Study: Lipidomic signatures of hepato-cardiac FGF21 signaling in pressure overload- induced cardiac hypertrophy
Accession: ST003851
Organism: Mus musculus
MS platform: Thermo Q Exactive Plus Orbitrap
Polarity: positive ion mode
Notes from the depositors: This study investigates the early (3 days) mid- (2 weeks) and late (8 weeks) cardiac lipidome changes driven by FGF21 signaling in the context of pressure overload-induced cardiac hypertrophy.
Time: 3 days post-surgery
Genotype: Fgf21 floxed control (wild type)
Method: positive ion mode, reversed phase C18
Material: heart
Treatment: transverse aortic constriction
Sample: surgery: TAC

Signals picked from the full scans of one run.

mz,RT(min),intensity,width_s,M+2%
157.134,19.01,8.6e4,9,-
188.055,19.01,6.7e4,4,-
566.890,19.05,5.1e5,9,-
634.877,19.05,3.4e5,9,-
158.964,19.05,2.6e5,14,-
420.885,19.05,1.2e5,18,-
447.904,19.05,1.1e5,19,-
556.861,19.05,1.0e5,9,-
624.849,19.05,1.0e5,9,-
446.888,19.05,9.7e4,10,-
488.873,19.05,9.6e4,9,-
162.160,19.05,8.3e4,8,-
379.917,19.05,8.0e4,21,-
515.892,19.05,7.2e4,16,-
430.914,19.06,8.4e5,11,-
362.926,19.06,7.0e5,13,-
498.902,19.06,5.4e5,10,-
702.865,19.06,3.4e5,9,-
770.853,19.06,2.5e5,7,-
174.160,19.06,1.9e5,9,-
838.840,19.06,1.7e5,7,-
242.926,19.06,1.5e5,14,-
608.878,19.06,1.4e5,11,-
294.939,19.06,1.4e5,11,-
208.087,19.06,1.3e5,10,-
906.828,19.06,9.1e4,7,-
540.891,19.06,9.0e4,15,-
378.901,19.06,8.9e4,10,-
583.880,19.06,7.2e4,9,-
692.836,19.06,6.9e4,9,-
582.864,19.06,6.6e4,8,-
305.148,19.09,2.1e5,12,-
307.144,19.09,7.1e4,12,-
295.957,19.10,7.9e4,13,-
172.094,19.12,1.4e5,26,-
304.894,19.12,6.6e4,21,-
379.014,19.14,1.4e5,5,-
335.163,19.15,2.1e5,5,-
321.148,19.15,1.8e5,5,-
349.179,19.15,7.8e4,5,-
834.602,19.15,6.8e4,4,-
201.008,19.15,6.6e4,8,-
217.105,19.21,2.1e5,40,-
156.042,19.23,2.7e5,38,-
453.168,19.37,9.9e4,31,-
195.123,19.46,1.3e5,28,-
195.123,19.49,1.4e5,5,-
195.123,19.59,1.4e5,3,-
195.123,19.71,1.4e5,8,-
